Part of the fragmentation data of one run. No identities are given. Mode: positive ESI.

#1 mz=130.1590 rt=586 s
BEGIN PEAKS
    61.9253 = 133
    62.9287 = 666
    62.9801 = 999
    70.0273 = 315
    70.0620 = 289
    70.0828 = 25
    72.9352 = 310
    72.9528 = 60
    74.0936 = 437
    88.9513 = 552
    90.9022 = 951
    90.9296 = 77
    90.9465 = 41
    95.9404 = 114
    119.9666 = 112
    120.0452 = 513
    130.1551 = 642
END PEAKS

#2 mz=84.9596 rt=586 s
BEGIN PEAKS
    77.9416 = 999
    77.9720 = 73
    77.9882 = 48
    79.0337 = 124
    79.9163 = 158
END PEAKS

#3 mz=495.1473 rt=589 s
BEGIN PEAKS
    169.0246 = 159
    169.0902 = 12
    205.9839 = 44
    217.2225 = 8
    247.1987 = 13
    250.0865 = 39
    298.2952 = 26
    299.1731 = 11
    309.0594 = 59
    324.0277 = 106
    332.3262 = 147
    342.8713 = 45
    348.8943 = 47
    366.7498 = 17
    374.1775 = 86
    376.1935 = 20
    389.8633 = 27
    400.9779 = 86
    416.7561 = 138
    416.8389 = 7
    482.9728 = 24
    495.1467 = 999
END PEAKS

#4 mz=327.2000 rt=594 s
BEGIN PEAKS
    64.0456 = 330
    89.0586 = 999
    90.0626 = 107
    91.0528 = 32
    102.0901 = 276
    102.1174 = 24
    106.0879 = 73
    120.0796 = 151
    120.0985 = 44
    120.9493 = 118
    133.0840 = 292
    133.1349 = 27
    164.8770 = 39
    191.8456 = 190
    196.9085 = 31
    200.9316 = 101
    214.0435 = 183
    228.8970 = 23
    271.1138 = 146
    286.9819 = 72
    295.1198 = 23
    322.8330 = 28
END PEAKS

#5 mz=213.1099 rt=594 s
BEGIN PEAKS
    82.9711 = 93
    93.0690 = 241
    96.9588 = 376
    96.9763 = 64
    114.9661 = 999
    115.0108 = 59
    119.0837 = 190
    130.9665 = 117
    140.9170 = 306
    140.9413 = 35
    154.9724 = 626
    154.9975 = 106
END PEAKS

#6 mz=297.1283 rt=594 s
BEGIN PEAKS
    84.9583 = 589
    86.0950 = 999
    89.0591 = 617
    110.0784 = 712
    128.1079 = 389
    129.1006 = 484
    145.0492 = 479
    157.0712 = 485
    171.8575 = 391
    174.0210 = 877
    181.0683 = 442
    200.0304 = 193
    202.1056 = 255
    219.1394 = 151
    219.9085 = 483
    225.1092 = 525
    235.1292 = 358
    258.1729 = 352
    260.1165 = 873
    266.1684 = 353
    279.1201 = 190
    280.8323 = 199
END PEAKS

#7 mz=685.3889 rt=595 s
BEGIN PEAKS
    130.0533 = 24
    202.8080 = 34
    284.2442 = 24
    313.6972 = 59
    408.8513 = 12
    485.2820 = 109
    485.3459 = 10
    500.7485 = 117
    508.4046 = 38
    553.9711 = 115
    564.6564 = 84
    622.8779 = 142
    623.0424 = 45
    624.0491 = 30
    625.8519 = 102
    625.9017 = 21
    632.8054 = 59
    655.5598 = 44
    670.4076 = 95
    685.3873 = 999
END PEAKS

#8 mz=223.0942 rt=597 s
BEGIN PEAKS
    93.0698 = 419
    93.1122 = 18
    96.9585 = 58
    97.9447 = 999
    97.9959 = 30
    98.9514 = 239
    98.9785 = 22
    119.8744 = 263
    135.0785 = 329
    135.1190 = 25
    137.9639 = 277
    138.0127 = 20
    151.9079 = 283
    160.0380 = 399
    160.0887 = 22
    160.1192 = 12
    165.0993 = 121
    165.1281 = 12
    172.0090 = 177
    188.0708 = 20
END PEAKS

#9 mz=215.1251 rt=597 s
BEGIN PEAKS
    63.0001 = 92
    86.9527 = 973
    86.9979 = 41
    93.0678 = 330
    111.0446 = 466
    125.0211 = 825
    125.0724 = 74
    158.9734 = 671
    159.0052 = 53
    172.0948 = 989
    196.7635 = 379
    215.1248 = 999
END PEAKS

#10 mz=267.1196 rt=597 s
BEGIN PEAKS
    89.0582 = 410
    89.0685 = 197
    134.8189 = 146
    139.0320 = 845
    139.0746 = 51
    147.1010 = 875
    147.1804 = 32
    150.1071 = 152
    194.1127 = 834
    194.1715 = 50
    203.1077 = 418
    206.1094 = 242
    210.8806 = 291
    211.0897 = 999
    211.1179 = 635
    211.1509 = 68
    211.1787 = 46
    233.1168 = 480
    249.1108 = 741
    250.1373 = 935
    250.2043 = 39
END PEAKS

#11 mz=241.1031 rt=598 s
BEGIN PEAKS
    138.0296 = 374
    147.1038 = 999
    147.1635 = 47
    158.8507 = 120
    196.1290 = 643
    198.1480 = 288
    198.1820 = 45
END PEAKS

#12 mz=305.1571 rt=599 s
BEGIN PEAKS
    79.0545 = 78
    101.0570 = 18
    132.0104 = 95
    133.9518 = 5
    145.0491 = 33
    153.0470 = 59
    153.0831 = 9
    164.0927 = 106
    164.1371 = 7
    189.1255 = 121
    189.1763 = 8
    211.8710 = 38
    212.1424 = 69
    225.8544 = 15
    226.1185 = 59
    233.8770 = 64
    258.0042 = 54
    258.0367 = 6
    290.9171 = 27
    303.1963 = 49
    303.2326 = 9
    305.1572 = 999
END PEAKS

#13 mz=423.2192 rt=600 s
BEGIN PEAKS
    97.0542 = 92
    220.9295 = 88
    233.0901 = 8
    250.1531 = 7
    262.2100 = 75
    298.9856 = 58
    308.1244 = 75
    316.2104 = 29
    338.8431 = 45
    346.2079 = 35
    358.8012 = 44
    359.0674 = 21
    361.1576 = 30
    361.1770 = 21
    391.1933 = 107
    391.2747 = 7
    392.8833 = 12
    423.2172 = 999
END PEAKS

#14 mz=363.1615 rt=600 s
BEGIN PEAKS
    86.0950 = 85
    106.0869 = 93
    143.0898 = 33
    145.0165 = 87
    145.0458 = 50
    163.8922 = 23
    185.0417 = 135
    210.0478 = 45
    233.0682 = 245
    238.2343 = 36
    243.1187 = 56
    246.1322 = 21
    247.0829 = 22
    283.9395 = 109
    286.1407 = 64
    304.1714 = 22
    305.1555 = 288
    306.1497 = 54
    320.0343 = 80
    330.6616 = 81
    361.3174 = 32
    363.1598 = 999
END PEAKS

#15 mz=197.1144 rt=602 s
BEGIN PEAKS
    73.9427 = 290
    74.0685 = 185
    84.9580 = 999
    84.9987 = 37
    94.9649 = 639
    95.0089 = 32
    96.9599 = 308
    100.9528 = 791
    105.0673 = 869
    105.0950 = 46
    105.1226 = 25
    109.1018 = 331
    116.9753 = 66
    123.1149 = 64
    125.8925 = 399
    125.9318 = 22
    156.8868 = 293
    169.0803 = 338
END PEAKS

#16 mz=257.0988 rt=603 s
BEGIN PEAKS
    71.0488 = 735
    71.0944 = 24
    84.0800 = 351
    84.1031 = 62
    84.9571 = 102
    85.0250 = 238
    106.0845 = 420
    106.1022 = 96
    135.0786 = 440
    135.1139 = 35
    135.1301 = 26
    138.0900 = 600
    138.1394 = 53
    149.0695 = 77
    156.9779 = 265
    157.0219 = 20
    167.0345 = 106
    171.0124 = 405
    181.0157 = 228
    201.1069 = 131
    212.1617 = 185
    257.0954 = 999
END PEAKS

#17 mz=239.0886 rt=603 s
BEGIN PEAKS
    109.9940 = 338
    110.0115 = 97
    123.0401 = 725
    123.0903 = 53
    140.9035 = 711
    172.8587 = 566
    177.0587 = 681
    177.0906 = 107
    186.9373 = 681
    199.2240 = 107
    216.8895 = 723
    218.0439 = 999
END PEAKS

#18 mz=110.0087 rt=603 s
BEGIN PEAKS
    66.0173 = 999
    66.0401 = 140
    66.0539 = 45
    68.9825 = 926
    71.9291 = 786
    71.9695 = 30
    75.9482 = 182
    77.0112 = 334
END PEAKS

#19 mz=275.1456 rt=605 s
BEGIN PEAKS
    62.9802 = 363
    69.0684 = 340
    84.9595 = 257
    96.9955 = 178
    112.9896 = 257
    115.0049 = 999
    115.0526 = 47
    131.1281 = 56
    145.0851 = 240
    165.0173 = 332
    171.0320 = 46
    173.0477 = 639
    177.0491 = 271
    183.0303 = 242
    189.0448 = 364
    189.1696 = 90
    228.9360 = 153
    229.0709 = 120
    230.1780 = 265
    230.2147 = 42
    260.1846 = 113
    275.1451 = 368
END PEAKS

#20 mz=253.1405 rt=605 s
BEGIN PEAKS
    96.9379 = 604
    96.9699 = 47
    109.0311 = 470
    121.0612 = 227
    121.0766 = 92
    140.9191 = 347
    140.9546 = 30
    142.0851 = 474
    142.1174 = 35
    161.8673 = 78
    187.0852 = 251
    188.1042 = 34
    194.9743 = 397
    195.0039 = 53
    241.2282 = 179
    253.1380 = 999
END PEAKS

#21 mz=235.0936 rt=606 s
BEGIN PEAKS
    74.9287 = 872
    79.0514 = 327
    81.0683 = 571
    84.9583 = 380
    107.0840 = 736
    119.0009 = 800
    119.0200 = 157
    134.9562 = 44
    145.0160 = 942
    193.9082 = 999
    193.9536 = 75
    218.0437 = 136
END PEAKS

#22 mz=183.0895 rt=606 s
BEGIN PEAKS
    72.9355 = 54
    84.9590 = 203
    84.9855 = 22
    84.9988 = 14
    85.0290 = 195
    93.9708 = 54
    96.9587 = 18
    97.9690 = 999
    98.0096 = 41
    98.1035 = 13
    98.8878 = 16
    99.0387 = 15
    99.9570 = 83
    100.9305 = 263
    104.9578 = 87
    111.0076 = 13
    111.0730 = 19
    112.1098 = 87
    125.0614 = 147
    142.9774 = 39
    145.0160 = 100
    166.0179 = 12
END PEAKS

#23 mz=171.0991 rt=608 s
BEGIN PEAKS
    82.9573 = 495
    82.9768 = 117
    85.0646 = 433
    85.9451 = 999
    86.0690 = 64
    89.9379 = 404
    90.9009 = 392
    90.9265 = 46
    93.0716 = 401
    97.9408 = 45
    100.9321 = 397
    101.9403 = 747
    102.1341 = 153
    109.0312 = 595
    114.0188 = 103
    126.9156 = 74
    134.9697 = 344
    138.9633 = 817
    138.9987 = 57
    158.1837 = 124
    167.9862 = 299
    168.0135 = 44
END PEAKS

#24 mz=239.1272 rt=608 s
BEGIN PEAKS
    70.0637 = 827
    97.0864 = 213
    112.8993 = 546
    112.9695 = 606
    113.0124 = 46
    120.0811 = 437
    123.0411 = 999
    136.8875 = 344
    137.9604 = 669
    151.0979 = 101
    151.9209 = 542
    152.0748 = 513
    193.0813 = 638
    193.1283 = 58
    202.1045 = 612
    202.1517 = 31
    221.1116 = 438
    222.1158 = 326
    222.1619 = 72
    222.9127 = 880
    222.9610 = 100
    239.1239 = 337
END PEAKS

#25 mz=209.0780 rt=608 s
BEGIN PEAKS
    99.0410 = 570
    111.1452 = 171
    118.9176 = 589
    122.0972 = 999
    122.1435 = 38
    122.8465 = 234
    138.9758 = 585
    152.9791 = 573
    153.1602 = 274
    160.0748 = 703
    164.0762 = 695
    183.0817 = 788
    183.1274 = 66
END PEAKS

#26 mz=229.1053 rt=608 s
BEGIN PEAKS
    63.0197 = 146
    84.9606 = 710
    84.9988 = 32
    96.9829 = 816
    120.0813 = 559
    129.8454 = 256
    130.0887 = 810
    130.1133 = 146
    130.1459 = 38
    139.9887 = 999
    140.0211 = 85
    142.0449 = 754
    142.0966 = 40
    162.1838 = 117
    165.8798 = 488
    180.0071 = 700
    180.0439 = 56
    180.0743 = 183
    180.1461 = 200
    229.1043 = 816
END PEAKS

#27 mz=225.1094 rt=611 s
BEGIN PEAKS
    92.0548 = 556
    96.0682 = 734
    96.0864 = 139
    97.0074 = 771
    97.0545 = 35
    115.0555 = 559
    123.0241 = 539
    137.0592 = 999
    137.0842 = 132
    137.1272 = 35
    137.9622 = 657
    146.0576 = 886
    149.0960 = 253
    154.0670 = 721
    154.0895 = 156
    181.0500 = 888
    185.1385 = 118
    185.2253 = 73
    225.1073 = 56
END PEAKS

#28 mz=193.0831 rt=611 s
BEGIN PEAKS
    65.9172 = 221
    91.0530 = 999
    112.8466 = 173
    113.9395 = 347
    122.9645 = 945
    130.0488 = 68
    134.8915 = 750
    135.0443 = 634
    152.9005 = 766
    152.9292 = 107
    163.0157 = 185
    163.0780 = 567
    163.1357 = 50
END PEAKS

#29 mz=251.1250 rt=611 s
BEGIN PEAKS
    81.0712 = 253
    84.9594 = 832
    84.9986 = 62
    86.9557 = 999
    86.9863 = 89
    89.0603 = 613
    94.9716 = 44
    123.0666 = 122
    140.0309 = 410
    145.9119 = 299
    171.1642 = 111
    171.1862 = 37
    192.1055 = 279
    195.1398 = 428
    245.1725 = 39
    248.9979 = 145
    251.1213 = 735
END PEAKS

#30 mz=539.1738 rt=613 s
BEGIN PEAKS
    136.0604 = 125
    330.8604 = 42
    349.1781 = 63
    354.8601 = 128
    365.1954 = 37
    382.9360 = 37
    399.9327 = 74
    404.9773 = 37
    414.8349 = 60
    419.2650 = 35
    421.7425 = 45
    425.2344 = 73
    438.7366 = 67
    450.7886 = 55
    454.7299 = 51
    477.8029 = 29
    482.8381 = 49
    482.8772 = 61
    489.9249 = 30
    495.2914 = 50
    523.2220 = 36
    539.1724 = 999
END PEAKS

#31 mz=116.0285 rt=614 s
BEGIN PEAKS
    60.0423 = 539
    60.0749 = 59
    60.9867 = 645
    61.0061 = 103
    61.0224 = 68
    70.0626 = 483
    70.0989 = 24
    70.9481 = 121
    72.9866 = 522
    73.0273 = 512
    74.0595 = 233
    74.9079 = 71
    75.0031 = 280
    76.9989 = 999
    77.0488 = 43
    78.1103 = 31
END PEAKS

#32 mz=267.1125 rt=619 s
BEGIN PEAKS
    83.0456 = 871
    89.0581 = 945
    89.0832 = 52
    98.9666 = 456
    156.8675 = 999
    156.9304 = 51
    162.0282 = 776
    162.0710 = 86
    167.0381 = 784
    170.9819 = 192
    224.9090 = 181
    229.1445 = 86
    229.2293 = 107
    236.0885 = 421
    262.8925 = 411
    264.2816 = 277
END PEAKS

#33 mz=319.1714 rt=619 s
BEGIN PEAKS
    61.0119 = 556
    63.9160 = 46
    80.9476 = 139
    86.0929 = 57
    88.8754 = 84
    92.0987 = 68
    100.9488 = 94
    116.0705 = 258
    136.0672 = 47
    146.1168 = 692
    146.1608 = 41
    160.0403 = 204
    160.0633 = 38
    162.8344 = 384
    173.0174 = 320
    177.0628 = 232
    212.8555 = 64
    230.0442 = 141
    269.1734 = 49
    273.8316 = 183
    302.0800 = 174
    319.1731 = 999
END PEAKS

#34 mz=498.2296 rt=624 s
BEGIN PEAKS
    72.0788 = 40
    112.0870 = 43
    129.1002 = 15
    164.1394 = 84
    232.1244 = 28
    286.9471 = 136
    330.0627 = 45
    337.0341 = 77
    346.6710 = 9
    379.2027 = 46
    391.0325 = 118
    411.1564 = 377
    412.1953 = 21
    412.4275 = 44
    415.6825 = 41
    429.3337 = 20
    434.1588 = 19
    436.2752 = 93
    457.3028 = 96
    457.3939 = 11
    461.7509 = 35
    498.2275 = 999
END PEAKS

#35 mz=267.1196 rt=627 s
BEGIN PEAKS
    77.0374 = 590
    77.0623 = 70
    82.9410 = 216
    99.9331 = 118
    115.0042 = 253
    119.0815 = 388
    123.0455 = 999
    126.9685 = 155
    136.0612 = 725
    136.0942 = 92
    136.1146 = 75
    164.0702 = 81
    164.1371 = 92
    179.1028 = 563
    191.7981 = 78
    204.9070 = 679
    208.9405 = 400
    211.8466 = 81
    221.1067 = 452
    251.9064 = 163
    254.9709 = 405
    267.1188 = 454
END PEAKS

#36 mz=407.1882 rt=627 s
BEGIN PEAKS
    90.9757 = 49
    120.0813 = 106
    155.0788 = 99
    158.0794 = 62
    216.0583 = 35
    226.1630 = 110
    230.8588 = 39
    233.0658 = 83
    250.9770 = 44
    260.0254 = 32
    274.8861 = 53
    303.1068 = 72
    303.1640 = 24
    328.9536 = 37
    329.8192 = 73
    344.8520 = 44
    349.1801 = 157
    365.1447 = 91
    391.1880 = 54
    392.1930 = 25
    397.3776 = 35
    407.1881 = 999
END PEAKS

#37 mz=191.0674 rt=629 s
BEGIN PEAKS
    60.0523 = 525
    104.9580 = 627
    110.8492 = 255
    116.9611 = 999
    116.9937 = 57
    122.9661 = 292
    122.9995 = 29
    134.8917 = 322
    152.9768 = 295
    152.9980 = 49
    161.8704 = 39
    175.9151 = 303
    175.9492 = 25
END PEAKS

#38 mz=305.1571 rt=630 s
BEGIN PEAKS
    78.9368 = 14
    84.9595 = 34
    87.0462 = 84
    111.0785 = 30
    129.9527 = 75
    166.9931 = 13
    176.9855 = 93
    189.0228 = 41
    189.0856 = 40
    194.0195 = 10
    200.1622 = 83
    202.1082 = 172
    202.1690 = 9
    202.9290 = 10
    203.2612 = 37
    215.0289 = 63
    216.8529 = 15
    252.2502 = 14
    261.1194 = 68
    268.8896 = 39
    297.2625 = 13
    305.1565 = 999
END PEAKS

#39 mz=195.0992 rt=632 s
BEGIN PEAKS
    69.0336 = 367
    69.0542 = 47
    82.0129 = 460
    84.9588 = 597
    84.9924 = 47
    126.9838 = 257
    138.0617 = 131
    195.0993 = 999
END PEAKS

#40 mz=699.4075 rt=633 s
BEGIN PEAKS
    153.0540 = 26
    159.0653 = 88
    202.9092 = 35
    216.1234 = 108
    217.1204 = 69
    224.0073 = 47
    231.0573 = 94
    267.7332 = 40
    297.3054 = 28
    298.1996 = 128
    320.3813 = 29
    389.7305 = 66
    402.2134 = 37
    405.4606 = 31
    481.1535 = 28
    573.2150 = 67
    589.9678 = 36
    632.2463 = 28
    654.0668 = 47
    656.2900 = 34
    665.0205 = 143
    699.4061 = 999
END PEAKS

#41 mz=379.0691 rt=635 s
BEGIN PEAKS
    62.9827 = 73
    78.9575 = 146
    80.9479 = 99
    102.0908 = 460
    123.0225 = 80
    133.0071 = 207
    142.0894 = 192
    163.1231 = 139
    166.0804 = 358
    176.9949 = 999
    177.1558 = 63
    178.9929 = 106
    204.0043 = 74
    205.0484 = 272
    211.1171 = 144
    214.0758 = 146
    220.0308 = 207
    223.2061 = 65
    226.0123 = 164
    262.8241 = 55
    270.8659 = 75
    335.0774 = 131
END PEAKS

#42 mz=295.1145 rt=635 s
BEGIN PEAKS
    93.0681 = 651
    114.1117 = 168
    123.1166 = 596
    139.0862 = 760
    139.1143 = 70
    147.0802 = 319
    170.0274 = 756
    179.0906 = 743
    206.1182 = 737
    206.1451 = 134
    211.0591 = 268
    212.8781 = 280
    214.9584 = 109
    217.1286 = 999
    222.8542 = 519
    235.0912 = 327
    237.0752 = 658
    237.1078 = 391
    249.1074 = 373
    255.0438 = 305
    278.1093 = 946
    278.1804 = 66
END PEAKS

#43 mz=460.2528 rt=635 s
BEGIN PEAKS
    101.0216 = 506
    110.9745 = 602
    111.0390 = 356
    149.0218 = 329
    174.0529 = 307
    203.0589 = 288
    214.9955 = 224
    216.1217 = 999
    235.0103 = 300
    246.1331 = 837
    247.1334 = 676
    251.1253 = 274
    255.8519 = 305
    258.1552 = 392
    259.0350 = 340
    272.1501 = 232
    299.0179 = 217
    299.9067 = 247
    329.1843 = 223
    347.0240 = 238
    367.7965 = 309
    460.2540 = 506
END PEAKS

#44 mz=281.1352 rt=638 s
BEGIN PEAKS
    69.0690 = 449
    71.0841 = 679
    84.0795 = 537
    84.9608 = 417
    85.0636 = 401
    97.0617 = 999
    112.9875 = 394
    125.9380 = 480
    128.0166 = 648
    136.0597 = 278
    145.0495 = 767
    160.9986 = 463
    170.9931 = 483
    186.9202 = 437
    195.0988 = 749
    217.9368 = 358
    218.1073 = 462
    220.8066 = 590
    229.0238 = 271
    264.3319 = 316
    266.1313 = 253
    281.1327 = 919
END PEAKS

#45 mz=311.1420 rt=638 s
BEGIN PEAKS
    60.9842 = 761
    61.0117 = 53
    81.0249 = 113
    85.0854 = 30
    86.9893 = 490
    111.9356 = 51
    123.1172 = 879
    182.9443 = 124
    196.0078 = 999
    225.0174 = 353
    226.2100 = 81
    253.1002 = 445
    293.2644 = 82
    294.1653 = 666
    294.2411 = 30
    296.1158 = 625
    296.1874 = 39
    311.1418 = 793
END PEAKS

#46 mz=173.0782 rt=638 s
BEGIN PEAKS
    90.9032 = 123
    90.9234 = 18
    96.9618 = 999
    97.0031 = 41
    97.0141 = 22
    100.9303 = 211
    100.9885 = 129
    101.9390 = 577
    119.0487 = 184
    141.9585 = 269
    142.0069 = 15
    144.0987 = 92
    146.0936 = 276
    146.1230 = 37
    158.0794 = 81
END PEAKS

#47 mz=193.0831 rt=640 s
BEGIN PEAKS
    120.0805 = 940
    120.1086 = 82
    122.9704 = 999
    124.9596 = 297
    124.9713 = 181
    134.0558 = 784
    134.9676 = 577
    138.0518 = 464
    142.9442 = 180
    146.9302 = 908
END PEAKS

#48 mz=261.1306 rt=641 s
BEGIN PEAKS
    67.0539 = 19
    84.9583 = 195
    84.9831 = 11
    113.9059 = 162
    113.9338 = 11
    138.8887 = 22
    141.1860 = 14
    147.8577 = 11
    185.9098 = 212
    185.9470 = 24
    190.9014 = 85
    206.8289 = 97
    215.0580 = 77
    215.0998 = 14
    252.8808 = 43
    254.9149 = 36
    261.1313 = 999
END PEAKS

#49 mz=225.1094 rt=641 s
BEGIN PEAKS
    86.0957 = 928
    91.0496 = 70
    95.0453 = 633
    95.9717 = 108
    98.9613 = 756
    112.0736 = 783
    112.1123 = 31
    121.0298 = 999
    121.0778 = 49
    137.0411 = 524
    152.9797 = 392
    185.0772 = 184
    197.9908 = 507
    198.0278 = 55
END PEAKS

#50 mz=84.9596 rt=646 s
BEGIN PEAKS
    63.9280 = 978
    63.9521 = 93
    80.9428 = 93
    84.9588 = 999
END PEAKS

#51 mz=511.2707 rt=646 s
BEGIN PEAKS
    85.0843 = 35
    136.0602 = 89
    166.1584 = 63
    215.0452 = 29
    217.1078 = 42
    222.1918 = 128
    284.2255 = 25
    298.1976 = 93
    309.1873 = 31
    379.4597 = 27
    402.8378 = 21
    426.2932 = 36
    427.2867 = 51
    435.3293 = 280
    436.3260 = 46
    443.8284 = 40
    449.1570 = 62
    467.7948 = 23
    473.0117 = 35
    481.3437 = 87
    495.2527 = 31
    511.2706 = 999
END PEAKS

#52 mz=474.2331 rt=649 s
BEGIN PEAKS
    86.0966 = 445
    90.9761 = 454
    99.0420 = 124
    126.0524 = 549
    136.0590 = 416
    159.0626 = 235
    173.1259 = 652
    203.0549 = 241
    205.0662 = 209
    216.1206 = 253
    259.1938 = 203
    260.1117 = 999
    266.1740 = 363
    298.0182 = 168
    334.7224 = 232
    353.8882 = 394
    359.7626 = 185
    369.9823 = 121
    387.7112 = 119
    398.3206 = 756
    431.2972 = 408
    437.4595 = 152
END PEAKS

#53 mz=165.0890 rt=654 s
BEGIN PEAKS
    62.9812 = 24
    67.0536 = 48
    79.0545 = 16
    80.0554 = 121
    84.9588 = 999
    84.9960 = 26
    85.0536 = 29
    96.9349 = 33
    101.9262 = 19
    120.0812 = 121
    136.1068 = 18
    146.9354 = 27
    147.0430 = 120
    147.0665 = 25
END PEAKS

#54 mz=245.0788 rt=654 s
BEGIN PEAKS
    72.0806 = 175
    73.0270 = 255
    86.0936 = 215
    88.9507 = 84
    114.9679 = 268
    115.0188 = 13
    129.0462 = 70
    134.0936 = 48
    135.0766 = 191
    142.9649 = 999
    143.0174 = 41
    148.9810 = 191
    149.0508 = 12
    152.9980 = 18
    158.0568 = 15
    186.0869 = 151
    187.1511 = 22
    214.1115 = 123
END PEAKS

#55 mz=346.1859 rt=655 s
BEGIN PEAKS
    78.9583 = 269
    88.0743 = 999
    95.0855 = 241
    101.0202 = 977
    106.0832 = 222
    116.0678 = 408
    123.0788 = 881
    136.0596 = 161
    151.0941 = 551
    158.0438 = 244
    191.0281 = 314
    195.1015 = 414
    199.0067 = 128
    209.1319 = 118
    213.1081 = 148
    243.0092 = 101
    247.9790 = 140
    259.9836 = 120
    260.1087 = 542
    264.8676 = 433
    302.8693 = 380
    302.9947 = 153
END PEAKS

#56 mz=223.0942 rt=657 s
BEGIN PEAKS
    80.9651 = 249
    96.9353 = 308
    96.9643 = 30
    97.9451 = 161
    103.0533 = 159
    107.0351 = 919
    107.0779 = 60
    114.9477 = 534
    124.9565 = 999
    124.9907 = 76
    138.1751 = 157
    138.9665 = 430
    139.0281 = 29
    149.0206 = 596
    149.0561 = 43
    153.9089 = 277
    156.8868 = 25
    164.1046 = 180
    181.8925 = 178
    194.1111 = 169
    199.9712 = 22
    209.8679 = 321
END PEAKS

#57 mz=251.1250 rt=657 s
BEGIN PEAKS
    74.9302 = 131
    125.0196 = 941
    125.0815 = 41
    130.9058 = 39
    158.0285 = 999
    158.0831 = 47
    161.1290 = 136
    175.0750 = 372
    177.9035 = 791
    188.9054 = 56
    195.0965 = 294
    195.9379 = 27
    197.1250 = 379
    200.9162 = 431
    209.0028 = 442
    251.1236 = 348
END PEAKS

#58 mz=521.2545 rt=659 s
BEGIN PEAKS
    109.0681 = 72
    149.8301 = 9
    200.0372 = 134
    256.9074 = 27
    270.9414 = 49
    270.9916 = 6
    295.1518 = 55
    296.8308 = 6
    318.9275 = 25
    338.2458 = 41
    377.1928 = 16
    408.4399 = 39
    429.1684 = 8
    461.7570 = 41
    466.0865 = 27
    474.9027 = 57
    477.7390 = 16
    477.8521 = 77
    492.1682 = 17
    499.2243 = 42
    506.3650 = 36
    521.2521 = 999
END PEAKS

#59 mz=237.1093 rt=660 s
BEGIN PEAKS
    84.9589 = 999
    133.0842 = 487
    133.0980 = 362
    133.1196 = 87
    133.8712 = 56
    149.0823 = 589
    156.8882 = 599
    156.9348 = 28
    205.0801 = 354
    205.0949 = 198
    205.1230 = 21
    237.1069 = 20
END PEAKS

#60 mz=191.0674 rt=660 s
BEGIN PEAKS
    71.0495 = 781
    71.0871 = 63
    85.0246 = 120
    86.9772 = 862
    87.0023 = 84
    87.0185 = 38
    107.0683 = 486
    107.1116 = 34
    132.9034 = 999
    132.9490 = 28
    160.1236 = 663
    160.1948 = 22
    162.8960 = 724
    162.9450 = 46
END PEAKS

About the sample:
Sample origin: Homo sapiens
MS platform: 6540 Q-TOF LC/MS
Study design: Human MAIT cells from healthy donors were stimulated for 16 h with cytokines (IL-12/IL-18), anti-CD3/CD28 antibodies or both, and compared with unstimulated cells. The study asks how TCR-dependent and TCR-independent stimulation change the intracellular metabolome.
Preparation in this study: Intracellular metabolites extracted with cold acetonitrile/water and methanol:ACN:water; HSS T3 C18 reversed-phase UPLC, Agilent 6540 Q-TOF, positive mode, data-dependent MS/MS.
Run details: material: MAIT cells (CD161+ TCR Va7.2+), intracellular extract; treatment: IL-12/IL-18 plus anti-CD3/CD28; time: 16 h
Study: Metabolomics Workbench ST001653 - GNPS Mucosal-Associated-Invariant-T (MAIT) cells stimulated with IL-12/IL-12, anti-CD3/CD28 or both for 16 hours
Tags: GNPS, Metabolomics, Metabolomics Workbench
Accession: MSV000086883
